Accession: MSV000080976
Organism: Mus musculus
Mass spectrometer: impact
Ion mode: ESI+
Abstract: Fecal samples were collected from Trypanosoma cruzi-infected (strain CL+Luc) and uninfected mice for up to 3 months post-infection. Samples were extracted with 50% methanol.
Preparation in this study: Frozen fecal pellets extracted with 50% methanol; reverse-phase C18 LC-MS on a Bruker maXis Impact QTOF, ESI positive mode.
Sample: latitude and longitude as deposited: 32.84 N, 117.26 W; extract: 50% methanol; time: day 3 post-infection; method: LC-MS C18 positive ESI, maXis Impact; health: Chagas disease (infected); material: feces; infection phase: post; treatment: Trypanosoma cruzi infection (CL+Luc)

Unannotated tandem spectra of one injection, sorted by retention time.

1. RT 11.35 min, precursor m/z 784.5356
**top (above 70% of base peak)** 784.5352
**low (below 10%)** 117.0970,439.2816,496.3319,526.3445,157.1269,175.1385,380.2469,737.5027,468.3001

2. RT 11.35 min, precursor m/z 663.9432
**top (above 70% of base peak)** 663.9437
**mid (10-30%)** 467.3086,525.3557,117.0965,496.3356
**low (below 10%)** 175.1386,389.2542,438.2939,409.2714,371.2437

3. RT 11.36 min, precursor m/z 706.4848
**top (above 70% of base peak)** 706.4852
**low (below 10%)** 438.2900,467.3101,679.4586,409.2684,447.2936,496.3311,621.4181,505.3362,563.3764

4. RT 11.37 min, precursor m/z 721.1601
**top (above 70% of base peak)** 721.1608
**low (below 10%)** 460.3010,438.2910,467.3102,447.2937,679.4609,431.2817,117.0967,433.2783,505.3351

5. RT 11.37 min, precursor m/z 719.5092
**top (above 70% of base peak)** 117.0971,431.2812,433.2794
**high (30-70%)** 447.2921,489.3222,402.2598,679.4592,621.4172,665.4421,467.3111

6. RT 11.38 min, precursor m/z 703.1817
**top (above 70% of base peak)** 438.2893,447.2947,467.3100,679.4582,621.4189,409.2698,505.3366,563.3762
**high (30-70%)** 496.3306,525.3526

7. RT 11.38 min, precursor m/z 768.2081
**top (above 70% of base peak)** 765.5218,765.1860,175.1379,764.8507
**high (30-70%)** 417.2674,720.8265,721.1611,117.0976,737.4991,233.1786

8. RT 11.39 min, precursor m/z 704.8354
**top (above 70% of base peak)** 447.2966,438.2912,621.4201,467.3120,679.4616,409.2706,505.3369,389.2528,563.3783
**high (30-70%)** 496.3337

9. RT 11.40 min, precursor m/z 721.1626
**top (above 70% of base peak)** 721.1631
**low (below 10%)** 489.3253,460.3055,431.2847,467.3116,117.0967,447.2981,679.4607,438.2911,409.2696

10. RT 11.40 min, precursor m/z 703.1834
**top (above 70% of base peak)** 438.2911,467.3117,447.2949,505.3376,679.4612,409.2698,621.4199,496.3315,380.2496,563.3793

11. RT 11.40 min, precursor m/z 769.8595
**top (above 70% of base peak)** 769.8611
**low (below 10%)** 447.2946,117.0968,504.3323,533.3528,475.3071,446.2866,563.3760,505.3366,175.1393

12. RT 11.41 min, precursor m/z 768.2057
**top (above 70% of base peak)** 175.1383,117.0970,765.1882,563.3776,157.1290
**high (30-70%)** 475.3058,765.5259,233.1787,721.1637,467.3119

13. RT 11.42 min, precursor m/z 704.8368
**top (above 70% of base peak)** 679.4645,447.2956,438.2925,467.3126,621.4219,505.3375,389.2553,409.2706,563.3807,496.3334

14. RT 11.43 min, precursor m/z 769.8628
**top (above 70% of base peak)** 769.8627
**low (below 10%)** 117.0978,679.4628,417.2687,504.3320,446.2895,496.3359,505.3394,533.3550,175.1379

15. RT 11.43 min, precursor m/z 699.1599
**top (above 70% of base peak)** 447.2968,505.3367,679.4620,467.3118,117.0977,563.3804,621.4216
**high (30-70%)** 409.2714,389.2544,438.2912

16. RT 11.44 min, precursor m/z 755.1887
**top (above 70% of base peak)** 755.1882
**low (below 10%)** 706.4868,424.2769,438.2924,706.1564,706.8231,117.0975,737.5059,467.3153,511.3407

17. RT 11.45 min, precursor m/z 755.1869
**top (above 70% of base peak)** 755.1863
**low (below 10%)** 706.4894,467.3120,424.2762,438.2884,409.2687,706.1522,482.3147,453.2966,737.5022

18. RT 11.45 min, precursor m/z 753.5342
**top (above 70% of base peak)** 750.5132,706.4885,750.8464
**high (30-70%)** 175.1376,706.1525,453.2936,424.2763,117.0971,482.3177,621.4166

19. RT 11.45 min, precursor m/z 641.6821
**top (above 70% of base peak)** 641.6809
**low (below 10%)** 511.3365,409.2797,639.4068,467.3127,518.3452,592.3827,505.3292,380.2498,525.3523

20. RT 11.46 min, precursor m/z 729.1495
**top (above 70% of base peak)** 706.4875,706.1546
**high (30-70%)** 706.8223,707.1548
**mid (10-30%)** 725.8318,725.4941,726.1658,707.4917
**low (below 10%)** 727.4725,726.4998

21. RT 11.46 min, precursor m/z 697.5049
**top (above 70% of base peak)** 505.3367,438.2931,447.2937,467.3117,117.0977,389.2548,409.2705,175.1384,380.2505,621.4180

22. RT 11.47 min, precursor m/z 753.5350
**top (above 70% of base peak)** 750.5139,117.0981,706.1501,706.4863,482.3150,679.4636
**high (30-70%)** 505.3349,706.8183,709.4727,737.5005

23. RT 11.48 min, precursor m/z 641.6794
**top (above 70% of base peak)** 641.6818
**low (below 10%)** 157.1257,563.3840,496.3273,525.3519,447.2954,638.4242,438.2873,639.4036,638.1862

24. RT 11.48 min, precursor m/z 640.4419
**top (above 70% of base peak)** 460.3040,409.2682,175.1380,612.4112,489.3221,438.2857,496.3358,505.3219,525.3557,497.3282

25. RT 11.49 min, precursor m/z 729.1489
**top (above 70% of base peak)** 706.1520,706.4868,706.8212
**high (30-70%)** 707.1566,725.8295
**mid (10-30%)** 726.1668,725.4971,707.4907
**low (below 10%)** 727.4768,726.4984

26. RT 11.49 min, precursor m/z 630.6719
**top (above 70% of base peak)** 630.6736
**mid (10-30%)** 226.9567
**low (below 10%)** 158.9684,380.2585,467.3109,525.3576,402.2616,460.3105,496.3322,431.2764

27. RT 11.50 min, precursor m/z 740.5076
**top (above 70% of base peak)** 740.5087
**mid (10-30%)** 720.8270,721.1652
**low (below 10%)** 117.0969,721.4944,447.2928,467.3117,438.2887,460.3015,496.3326

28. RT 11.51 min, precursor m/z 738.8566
**top (above 70% of base peak)** 735.8365
**high (30-70%)** 736.1702,735.4977,736.5004
**mid (10-30%)** 721.1604,720.8248,438.2881,117.0977,447.2945,496.3321

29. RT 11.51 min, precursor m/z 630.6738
**top (above 70% of base peak)** 630.6724
**low (below 10%)** 226.9585,90.9833,489.3239,467.3118,158.9700,446.2858,628.7581,438.2874,496.8397

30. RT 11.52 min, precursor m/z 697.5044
**top (above 70% of base peak)** 117.0968,175.1373,467.3120,447.2967,438.2904,678.2028,505.3351
**high (30-70%)** 389.2522,496.3314,679.4601

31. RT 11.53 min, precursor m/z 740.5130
**top (above 70% of base peak)** 740.5135
**low (below 10%)** 431.2830,737.5059,460.3051,438.2929,467.3145,447.2957,679.4642,117.0975,720.8343

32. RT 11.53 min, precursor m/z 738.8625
**top (above 70% of base peak)** 735.8411,735.5052,117.0981
**high (30-70%)** 736.1746,736.4987,409.2727,489.3271,438.2911,433.2837,175.1398

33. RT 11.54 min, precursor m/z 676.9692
**top (above 70% of base peak)** 674.7001,674.4490,674.9561,676.9666
**high (30-70%)** 117.0981,675.2076,525.3549,675.4586,584.3901,467.3156

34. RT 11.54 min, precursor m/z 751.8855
**top (above 70% of base peak)** 453.2978,424.2762,737.5043,621.4220,511.3380,438.2945,679.4643,482.3188,409.2701
**high (30-70%)** 447.2996

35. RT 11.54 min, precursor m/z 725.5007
**top (above 70% of base peak)** 725.4990
**high (30-70%)** 706.1546,706.4883,706.8242
**mid (10-30%)** 721.8372,722.1693,707.1609,438.2919,409.2724,467.3124

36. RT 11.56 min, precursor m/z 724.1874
**top (above 70% of base peak)** 721.1661
**high (30-70%)** 721.5009,720.8320,721.8365
**mid (10-30%)** 706.1565,706.4885,722.1703,706.8278
**low (below 10%)** 467.3142,447.2960

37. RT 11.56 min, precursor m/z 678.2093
**top (above 70% of base peak)** 678.2079
**low (below 10%)** 675.2065,99.0882,497.3242,562.3728,417.2696,518.3438,388.2475,117.0976,468.3074

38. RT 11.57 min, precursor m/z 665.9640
**top (above 70% of base peak)** 665.9611,663.6964,663.4502
**high (30-70%)** 663.9471,562.3757,525.3566,226.9581,467.3166,438.2921
**mid (10-30%)** 496.3333

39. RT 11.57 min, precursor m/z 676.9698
**top (above 70% of base peak)** 676.9688,117.0989,674.7058,675.4503
**high (30-70%)** 674.4481,526.3437,555.3683,497.3227,496.3312,674.9500

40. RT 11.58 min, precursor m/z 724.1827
**top (above 70% of base peak)** 721.1633,720.8268
**high (30-70%)** 721.4974,721.8300,706.1521,706.4895
**mid (10-30%)** 447.2951,438.2908,505.3381,117.0971

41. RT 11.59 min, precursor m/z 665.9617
**top (above 70% of base peak)** 665.9578,663.4412,226.9556,663.9452
**high (30-70%)** 467.3134,438.2904,663.6918,117.0960,583.4030,664.1881

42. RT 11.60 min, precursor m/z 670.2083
**top (above 70% of base peak)** 667.1999,667.4504
**high (30-70%)** 666.9466,670.2076,667.7014
**mid (10-30%)** 667.9501,666.7147,668.2044
**low (below 10%)** 226.9561,467.3137

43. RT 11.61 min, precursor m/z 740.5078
**top (above 70% of base peak)** 740.5067
**low (below 10%)** 460.3017,737.4982,438.2892,467.3087,489.3228,447.2944,409.2686,518.3442,679.4581

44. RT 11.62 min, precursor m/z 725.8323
**top (above 70% of base peak)** 725.8317
**low (below 10%)** 467.3104,438.2888,447.2935,496.3311,409.2678,679.4564,380.2480,706.4844,706.1513

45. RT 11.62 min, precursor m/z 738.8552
**top (above 70% of base peak)** 447.2935,518.3447,505.3329,117.0969,621.4189,489.3218,460.3004,433.2783,563.3758,431.2791

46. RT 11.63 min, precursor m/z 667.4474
**top (above 70% of base peak)** 667.4493
**low (below 10%)** 446.2863,554.3735,496.3313,226.9561,525.3534,468.3037,533.3549,453.2980,621.4124

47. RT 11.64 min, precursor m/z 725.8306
**top (above 70% of base peak)** 725.8304
**low (below 10%)** 438.2894,467.3096,409.2688,447.2930,505.3333,496.3296,679.4581,525.3506,389.2514

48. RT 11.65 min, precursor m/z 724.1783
**top (above 70% of base peak)** 438.2887,447.2919,467.3088,679.4553,621.4164,505.3333,409.2679,496.3307,117.0966
**high (30-70%)** 525.3514

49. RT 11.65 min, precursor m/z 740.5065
**top (above 70% of base peak)** 740.5056
**low (below 10%)** 460.3009,737.4976,409.2676,447.2924,438.2889,496.3297,547.3655,431.2803,489.3200

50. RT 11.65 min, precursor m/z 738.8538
**top (above 70% of base peak)** 736.7365,117.0960,489.3239,467.3090,496.3315,431.2813,505.3347,409.2678,447.2921,723.4838

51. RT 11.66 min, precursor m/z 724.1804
**top (above 70% of base peak)** 438.2894,409.2684,467.3109,447.2938,496.3320,505.3349,621.4183,679.4613,563.3754,389.2528

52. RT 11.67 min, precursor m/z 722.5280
**top (above 70% of base peak)** 467.3096,438.2900,496.3316,447.2951,409.2686,679.4601,389.2527,505.3353,525.3521
**high (30-70%)** 621.4183

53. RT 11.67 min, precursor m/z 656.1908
**top (above 70% of base peak)** 656.1887
**low (below 10%)** 439.2832,467.3130,496.3281,438.2889,409.2710,652.6873,652.9386,496.8340,511.3377

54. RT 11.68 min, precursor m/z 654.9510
**top (above 70% of base peak)** 652.4364,652.6841,652.9366
**high (30-70%)** 438.2881,424.2765,409.2669,525.3500,380.2454,518.3419,504.3230

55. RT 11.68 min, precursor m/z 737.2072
**top (above 70% of base peak)** 438.2910,467.3099,460.3041,409.2687,447.2937,489.3258,117.0966,431.2832
**high (30-70%)** 496.3305,621.4152

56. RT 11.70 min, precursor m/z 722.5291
**top (above 70% of base peak)** 467.3119,438.2910,496.3318,409.2699,447.2933,679.4609,505.3349
**high (30-70%)** 389.2536,525.3528,621.4199

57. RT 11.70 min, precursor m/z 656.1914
**top (above 70% of base peak)** 656.1886
**low (below 10%)** 540.3563,482.3134,409.2713,453.2938,117.0966,511.3385,496.3359,652.6889,389.2528

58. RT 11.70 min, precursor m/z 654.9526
**top (above 70% of base peak)** 652.6900,652.4334,467.3134,511.3354,540.3611
**high (30-70%)** 569.8867,419.2594,424.2764,496.3356,651.4329

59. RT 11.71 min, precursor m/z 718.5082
**top (above 70% of base peak)** 447.2945,467.3125,438.2912,505.3352,117.0972,621.4199
**high (30-70%)** 389.2527,563.3795,496.3300,679.4631

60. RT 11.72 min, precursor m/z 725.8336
**top (above 70% of base peak)** 725.8336
**low (below 10%)** 438.2904,467.3108,496.3301,447.2947,409.2698,679.4610,505.3346,389.2535,525.3521

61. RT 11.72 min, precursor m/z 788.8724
**top (above 70% of base peak)** 788.8737
**low (below 10%)** 446.2864,117.0962,504.3293,475.3071,417.2675,533.3554,505.3346,380.2452,467.3105

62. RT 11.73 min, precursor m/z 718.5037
**top (above 70% of base peak)** 438.2884,447.2953,117.0975,409.2692,505.3363,679.4612,563.3771,467.3104
**high (30-70%)** 389.2533,621.4190

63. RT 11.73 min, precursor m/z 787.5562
**top (above 70% of base peak)** 117.0972,175.1374,438.2899,504.3258,446.2847,784.5375,563.3795
**high (30-70%)** 417.2705,533.3510,389.2524

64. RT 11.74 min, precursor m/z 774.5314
**top (above 70% of base peak)** 774.5324
**mid (10-30%)** 725.5022
**low (below 10%)** 725.8356,726.1721,453.2978,438.2886,467.3103,737.5015,482.3166,226.9577

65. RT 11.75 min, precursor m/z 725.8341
**top (above 70% of base peak)** 725.8336
**low (below 10%)** 467.3114,438.2904,447.2942,496.3321,409.2690,679.4600,525.3524,505.3353,621.4191

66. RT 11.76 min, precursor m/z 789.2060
**top (above 70% of base peak)** 789.2080
**low (below 10%)** 467.3122,475.3081,740.5096,504.3297,446.2900,117.0979,496.3320,157.1287,725.5026

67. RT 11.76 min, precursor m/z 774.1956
**top (above 70% of base peak)** 774.1964
**mid (10-30%)** 725.8353,725.5006
**low (below 10%)** 482.3165,726.1678,453.2956,117.0969,447.2975,511.3404,438.2904

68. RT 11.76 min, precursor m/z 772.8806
**top (above 70% of base peak)** 725.8372,725.4985
**high (30-70%)** 726.1683,117.0982,424.2762,511.3408,409.2690,467.3137,438.2870,770.5225

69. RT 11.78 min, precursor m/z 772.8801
**top (above 70% of base peak)** 725.8344
**high (30-70%)** 725.5012,117.0975,726.1692,175.1387,482.3142,226.9558,409.2705,447.2943,511.3360

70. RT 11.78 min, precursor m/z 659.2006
**top (above 70% of base peak)** 656.1909,656.4417
**high (30-70%)** 656.6946,655.9395,659.2023
**mid (10-30%)** 656.9400,657.1914
**low (below 10%)** 645.4290,657.4396,496.3368

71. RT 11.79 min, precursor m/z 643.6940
**top (above 70% of base peak)** 640.9187,640.4073
**high (30-70%)** 641.4188,641.9325,489.3168
**mid (10-30%)** 446.2865,133.0920,389.2542,496.3308,525.3491

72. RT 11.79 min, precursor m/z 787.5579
**top (above 70% of base peak)** 117.0977,175.1390,786.0192,725.5010,447.2921,785.5173,737.4984,467.3093,533.3460,740.5114

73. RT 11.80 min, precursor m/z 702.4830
**top (above 70% of base peak)** 226.9555
**high (30-70%)** 702.4836,698.9533,699.9619,699.4544,700.2163,389.2517,496.3326,117.0969,700.4659

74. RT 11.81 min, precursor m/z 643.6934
**top (above 70% of base peak)** 640.4152,640.9119
**high (30-70%)** 641.4172,438.2892,641.9240
**mid (10-30%)** 431.2799,496.3299,409.2694,467.3085,489.3292

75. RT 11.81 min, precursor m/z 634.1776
**top (above 70% of base peak)** 634.1783
**high (30-70%)** 226.9553
**mid (10-30%)** 631.4012,158.9678
**low (below 10%)** 632.4113,90.9838,630.9213,431.2854,482.3148,380.2489

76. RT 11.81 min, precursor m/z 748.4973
**top (above 70% of base peak)** 725.8351,725.4994,745.1809,726.1672
**high (30-70%)** 745.5138,744.8434,726.5014
**mid (10-30%)** 745.8469,726.8367,746.1862

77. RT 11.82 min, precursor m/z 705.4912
**top (above 70% of base peak)** 703.7234,703.9731
**high (30-70%)** 703.4723
**mid (10-30%)** 226.9561,702.9847,702.7349,702.4767
**low (below 10%)** 703.2260,692.7167,117.0968

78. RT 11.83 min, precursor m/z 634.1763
**top (above 70% of base peak)** 634.1776
**high (30-70%)** 226.9552
**mid (10-30%)** 631.4042,158.9692
**low (below 10%)** 632.4116,438.2897,630.9232,475.3084,467.3069,525.3435

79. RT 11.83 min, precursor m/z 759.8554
**top (above 70% of base peak)** 759.8564
**low (below 10%)** 740.5067,740.1738,489.3206,117.0974,438.2852,737.5015,756.9946,756.4978,431.2824

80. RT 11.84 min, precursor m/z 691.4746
**top (above 70% of base peak)** 689.2062,689.4411
**high (30-70%)** 691.4746,117.0985,688.9613,439.2823,671.4484,467.3105,526.3378,678.4576

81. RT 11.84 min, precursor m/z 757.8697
**top (above 70% of base peak)** 755.5180,754.8530,117.0964,755.1835,740.5064
**high (30-70%)** 489.3233,186.1291,754.5038,518.3443,438.2886

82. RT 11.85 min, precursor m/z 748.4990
**top (above 70% of base peak)** 745.1794,745.5149
**high (30-70%)** 725.8328,744.8449,725.4977,726.1676,745.8482
**mid (10-30%)** 726.5013,746.1846
**low (below 10%)** 726.8407

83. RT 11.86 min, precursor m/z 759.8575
**top (above 70% of base peak)** 759.8568
**low (below 10%)** 117.0970,489.3256,460.3063,431.2807,563.3758,737.5052,467.3125,402.2610,409.2680

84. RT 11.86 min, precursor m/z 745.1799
**top (above 70% of base peak)** 745.1813
**high (30-70%)** 725.8321,725.4979,726.1669
**mid (10-30%)** 438.2909,726.5033,741.5131
**low (below 10%)** 447.2940,467.3110,496.3294

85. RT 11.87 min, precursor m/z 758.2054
**top (above 70% of base peak)** 756.4977,117.0974,447.2950,467.3076,755.1822,409.2672,755.5163,157.1261,438.2893,547.3613

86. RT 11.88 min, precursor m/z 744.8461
**top (above 70% of base peak)** 744.8458
**mid (10-30%)** 725.8315,725.4991,726.1664,467.3120
**low (below 10%)** 741.1772,409.2694,438.2886,447.2953,726.4982

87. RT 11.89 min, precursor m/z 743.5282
**top (above 70% of base peak)** 740.5081
**high (30-70%)** 740.8439,740.1761,725.8367,725.4972,741.1776
**mid (10-30%)** 467.3127,737.5040,726.1728,438.2901

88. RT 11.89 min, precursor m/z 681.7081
**top (above 70% of base peak)** 681.7100
**mid (10-30%)** 678.2010,678.4532
**low (below 10%)** 679.4612,497.3217,226.9576,117.0967,562.3672,89.0671,511.3401

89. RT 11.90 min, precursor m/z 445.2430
**top (above 70% of base peak)** 445.2421
**mid (10-30%)** 443.3336,443.3109,399.2352,90.9847
**low (below 10%)** 341.1963

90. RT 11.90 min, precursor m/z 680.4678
**top (above 70% of base peak)** 677.4097
**high (30-70%)** 678.4556,678.2047,678.4161,677.9539
**mid (10-30%)** 504.3299,424.2760,678.9576,680.4657,432.2706

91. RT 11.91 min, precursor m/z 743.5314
**top (above 70% of base peak)** 740.5100
**high (30-70%)** 740.1759,740.8467,725.8350,438.2915,741.1807,496.3321,725.5026,409.2729,467.3114

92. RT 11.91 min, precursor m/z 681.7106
**top (above 70% of base peak)** 681.7101
**low (below 10%)** 678.4587,678.4146,678.2056,678.7028,157.1288,504.3257,679.4515,446.2837,511.3405

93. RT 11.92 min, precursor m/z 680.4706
**top (above 70% of base peak)** 677.4108
**high (30-70%)** 678.2005,678.4141,677.9537,678.4546
**mid (10-30%)** 591.3947,117.0976,678.7131,439.2835,677.7082

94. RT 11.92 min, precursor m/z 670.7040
**top (above 70% of base peak)** 670.7015
**mid (10-30%)** 667.2039,667.4534,667.7110
**low (below 10%)** 667.9616,117.0963,226.9566,157.1287,395.2530,158.9698

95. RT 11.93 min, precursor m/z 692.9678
**top (above 70% of base peak)** 692.9686
**mid (10-30%)** 525.3509,117.0965,496.3319,689.4478,690.4624,438.2958
**low (below 10%)** 554.3745,569.3774,518.3427

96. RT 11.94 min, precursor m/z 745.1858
**top (above 70% of base peak)** 745.1847
**low (below 10%)** 467.3129,438.2925,496.3335,737.5069,409.2710,725.8350,525.3567,621.4228,505.3369

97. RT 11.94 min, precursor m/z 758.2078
**top (above 70% of base peak)** 438.2913,460.3040,175.1386,431.2852,467.3120,117.0974,756.4974,489.3264
**high (30-70%)** 737.5053,518.3479

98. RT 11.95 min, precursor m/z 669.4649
**top (above 70% of base peak)** 666.4625,667.4514,666.2134
**high (30-70%)** 666.9529,667.1962,666.7094,665.9593,226.9561,667.7051
**mid (10-30%)** 158.9710

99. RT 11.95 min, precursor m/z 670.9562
**top (above 70% of base peak)** 670.9545
**high (30-70%)** 669.4307
**mid (10-30%)** 667.4442
**low (below 10%)** 533.3535,667.1949,667.7028,667.9553,395.2568,656.4412,475.3172

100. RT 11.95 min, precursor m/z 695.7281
**top (above 70% of base peak)** 692.7163
**high (30-70%)** 692.9651,695.7249,692.4673,693.2192
**mid (10-30%)** 693.4706,681.7120
**low (below 10%)** 693.7214,681.4581,693.9685
